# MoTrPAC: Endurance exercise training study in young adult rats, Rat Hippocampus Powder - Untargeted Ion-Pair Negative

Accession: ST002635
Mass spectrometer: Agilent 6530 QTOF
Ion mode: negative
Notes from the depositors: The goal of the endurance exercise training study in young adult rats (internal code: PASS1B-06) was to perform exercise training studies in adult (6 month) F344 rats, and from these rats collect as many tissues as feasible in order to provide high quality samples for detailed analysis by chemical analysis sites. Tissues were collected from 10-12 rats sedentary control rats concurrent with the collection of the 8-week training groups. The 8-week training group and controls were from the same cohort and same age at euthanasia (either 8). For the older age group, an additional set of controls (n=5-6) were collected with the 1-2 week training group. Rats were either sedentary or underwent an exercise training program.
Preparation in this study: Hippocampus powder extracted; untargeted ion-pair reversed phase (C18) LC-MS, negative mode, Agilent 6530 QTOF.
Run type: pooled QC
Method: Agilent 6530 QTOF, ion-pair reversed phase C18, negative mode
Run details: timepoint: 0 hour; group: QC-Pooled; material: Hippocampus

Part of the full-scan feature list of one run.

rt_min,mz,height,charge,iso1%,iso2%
10.72,891.110,2.2e3,1,40,-
10.72,869.126,1.6e3,-,-,-
10.72,1057.151,1.4e3,-,-,-
10.72,910.114,1.2e3,-,-,-
10.72,586.092,1.0e3,-,-,-
10.74,544.048,3.1e3,-,-,-
10.74,828.113,1.9e3,-,-,-
10.76,630.085,2.7e3,-,-,-
10.76,660.013,2.1e3,1,25,-
10.76,745.034,1.3e3,-,-,-
10.76,984.997,1.2e3,-,-,-
10.76,681.993,1.1e3,-,-,-
10.77,369.008,1.8e3,-,-,-
10.77,732.108,1.6e3,-,-,-
10.79,621.038,2.5e3,1,32,-
10.79,514.039,1.9e3,-,-,-
10.79,482.961,1.8e3,-,-,-
10.79,1127.197,1.3e3,-,-,-
10.81,707.077,4.0e3,1,27,-
10.81,419.988,2.0e3,1,34,-
10.81,364.025,1.1e3,-,-,-
10.82,1028.147,3.7e3,-,-,-
10.82,1006.164,3.3e3,1,46,18
10.82,342.043,2.6e3,-,-,-
10.82,1050.130,1.8e3,-,-,-
10.82,641.132,1.6e3,-,-,-
10.82,1170.111,1.4e3,1,42,-
10.84,302.051,4.6e3,-,-,-
10.84,1192.089,3.7e3,1,42,21
10.84,432.127,2.8e3,-,-,-
10.84,827.058,1.7e3,-,-,-
10.84,729.059,1.6e3,-,-,-
10.84,240.051,1.6e3,-,-,-
10.86,893.003,2.7e3,1,43,-
10.86,775.177,1.4e3,-,-,-
10.86,914.983,1.3e3,-,-,-
10.86,744.083,1.2e3,-,-,-
10.86,711.186,1.1e3,-,-,-
10.86,683.163,1.1e3,-,-,-
10.87,1028.982,1.1e3,-,-,-
10.87,886.997,1.0e3,-,-,-
10.89,812.204,1.5e3,1,49,-
10.89,590.924,1.1e3,-,-,-
10.91,1078.928,3.5e3,1,37,-
10.91,603.957,2.8e3,1,18,-
10.91,1050.939,2.8e3,1,44,-
10.91,549.952,2.8e3,-,-,-
10.91,1065.896,2.5e3,1,37,-
10.91,1028.001,1.9e3,-,-,-
10.91,739.200,1.9e3,1,43,-
10.91,558.899,1.6e3,-,-,-
10.91,1049.981,1.6e3,-,-,-
10.91,1072.927,1.5e3,-,-,-
10.91,790.166,1.4e3,-,-,-
10.91,621.930,1.3e3,-,-,-
10.91,1068.905,1.2e3,-,-,-
10.91,628.914,1.1e3,-,-,-
10.92,521.007,3.4e3,-,-,-
10.92,771.947,3.4e3,-,-,-
10.92,793.930,2.3e3,-,-,-
10.92,587.980,1.6e3,1,34,-
10.92,1100.910,1.2e3,-,-,-
10.92,542.989,1.1e3,-,-,-
10.94,612.947,3.7e3,-,-,-
10.94,634.931,2.4e3,-,-,-
10.94,1152.204,2.2e3,1,57,-
10.94,815.913,1.8e3,-,-,-
10.94,739.206,1.4e3,1,59,-
10.94,625.943,1.4e3,-,-,-
10.94,885.113,1.3e3,-,-,-
10.94,631.956,1.3e3,-,-,-
10.94,1122.893,1.2e3,-,-,-
10.94,750.929,1.2e3,-,-,-
10.96,768.182,3.3e3,1,39,17
10.96,1181.025,1.8e3,-,-,-
10.96,264.952,1.6e3,-,-,-
10.96,948.129,1.2e3,-,-,-
10.97,674.029,3.5e3,1,22,-
10.97,886.114,1.2e3,1,68,-
11.01,662.216,1.6e3,-,-,-
11.01,719.907,1.4e3,-,-,-
11.04,804.101,1.3e3,-,-,-
11.07,449.105,1.4e3,-,-,-
11.12,705.112,1.2e3,1,45,-
11.14,683.129,3.9e3,1,33,17
11.14,1062.019,3.7e3,1,35,-
11.14,805.984,2.9e3,-,-,-
11.14,966.002,2.8e3,-,-,-
11.14,119.036,2.6e3,-,-,-
11.14,1051.946,2.5e3,-,-,-
11.14,996.008,1.6e3,-,-,-
11.14,749.925,1.3e3,-,-,-
11.14,784.074,1.2e3,-,-,-
11.16,750.927,1.1e3,-,-,-
11.19,161.914,1.5e3,-,-,-
11.19,459.194,1.2e3,-,-,-
11.21,194.989,3.3e3,-,-,-
11.21,130.992,1.3e3,-,-,-
11.22,178.977,3.4e3,-,-,-
11.22,84.991,2.7e3,-,-,-
11.22,443.183,2.2e3,-,-,-
11.22,241.010,2.1e3,-,-,-
11.22,100.934,1.9e3,-,-,-
11.22,63.993,1.1e3,-,-,-
11.22,379.297,1.0e3,-,-,-
11.24,377.190,1.7e3,-,-,-
11.24,1097.630,1.4e3,-,-,-
11.26,1146.069,3.8e3,1,35,26
11.26,955.972,2.0e3,-,-,-
11.26,951.134,1.4e3,1,79,32
11.26,1033.987,1.3e3,-,-,-
11.27,1093.662,4.0e3,1,35,14
11.27,1104.150,2.8e3,2,74,-
11.27,1131.107,1.5e3,-,-,-
11.27,1108.619,1.1e3,2,156,-
11.29,226.995,2.2e3,-,-,-
11.29,1072.676,2.0e3,-,-,-
11.31,535.084,4.2e3,2,49,-
11.31,112.986,2.9e3,-,-,-
11.31,1127.099,2.2e3,1,40,63
11.31,1098.141,1.5e3,1,74,-
11.31,207.012,1.5e3,-,-,-
11.31,1168.049,1.1e3,1,34,-
11.32,1115.640,1.9e3,1,36,-
11.32,131.945,1.4e3,-,-,-
11.32,1153.084,1.2e3,-,-,-
11.32,209.005,1.1e3,-,-,-
11.34,115.921,2.3e3,-,-,-
11.35,59.015,3.2e3,-,-,-
11.37,810.070,2.0e3,1,39,-
11.37,873.067,1.8e3,1,36,-
11.37,395.148,1.3e3,-,-,-
11.39,132.924,3.2e3,-,-,-
11.39,895.050,2.1e3,1,39,-
11.39,1065.002,1.8e3,1,35,-
11.44,401.337,1.2e3,-,-,-
11.47,808.118,3.3e3,1,25,-
11.47,830.101,1.1e3,-,-,-
11.50,913.916,1.2e3,2,89,-
11.52,402.297,2.3e3,1,43,-
11.52,339.302,1.5e3,-,-,-
11.54,399.322,2.5e3,1,33,-
11.54,882.081,1.0e3,-,-,-
11.55,366.265,4.3e3,1,37,-
11.55,372.214,3.8e3,1,21,-
11.55,116.929,1.3e3,-,-,-
11.57,369.241,1.6e3,-,-,-
11.59,612.250,1.8e3,-,-,-
11.59,919.022,1.0e3,-,-,-
11.60,784.149,1.6e3,-,-,-
11.65,316.921,1.8e3,-,-,-
11.67,477.184,3.9e3,1,26,-
11.69,168.990,2.7e3,-,-,-
11.82,357.313,1.6e3,-,-,-
11.84,259.001,1.4e3,-,-,-
11.87,485.334,1.2e3,-,-,-
11.90,571.854,1.5e3,-,-,-
11.92,339.302,4.0e3,1,27,-
11.94,244.986,3.1e3,-,-,-
11.95,180.989,1.3e3,-,-,-
11.95,509.190,1.0e3,-,-,-
12.00,343.260,1.1e3,-,-,-
12.04,401.899,1.7e3,-,-,-
12.05,1166.697,1.2e3,-,-,-
12.10,432.272,3.1e3,1,34,-
12.12,1081.718,1.5e3,-,-,-
12.12,486.876,1.5e3,-,-,-
12.14,826.786,1.9e3,-,-,-
12.14,357.312,1.3e3,-,-,-
12.15,1141.343,2.0e3,1,80,58
12.15,996.742,1.9e3,-,-,-
12.15,1163.324,1.3e3,1,66,68
12.17,911.764,1.8e3,-,-,-
12.17,741.808,1.7e3,-,-,-
12.17,390.000,1.0e3,-,-,-
12.19,387.026,1.8e3,-,-,-
12.19,100.934,1.7e3,-,-,-
12.19,554.005,1.5e3,-,-,-
12.19,656.831,1.5e3,-,-,-
12.20,469.029,2.6e3,1,17,-
12.20,551.030,1.8e3,-,-,-
12.22,231.943,1.3e3,-,-,-
12.22,595.994,1.1e3,-,-,-
12.22,219.978,1.0e3,-,-,-
12.24,59.014,3.0e3,-,-,-
12.24,505.001,2.2e3,-,-,-
12.24,389.240,1.7e3,-,-,-
12.24,262.977,1.1e3,-,-,-
12.25,463.013,3.2e3,1,13,-
12.25,545.017,2.2e3,-,-,-
12.25,587.004,1.9e3,-,-,-
12.25,381.010,1.9e3,-,-,-
12.25,711.994,1.0e3,-,-,-
12.27,547.991,1.9e3,-,-,-
12.27,539.000,1.5e3,-,-,-
12.27,299.005,1.3e3,-,-,-
12.27,456.997,1.2e3,-,-,-
12.27,550.966,1.1e3,-,-,-
12.29,589.979,1.9e3,-,-,-
12.29,465.987,1.8e3,-,-,-
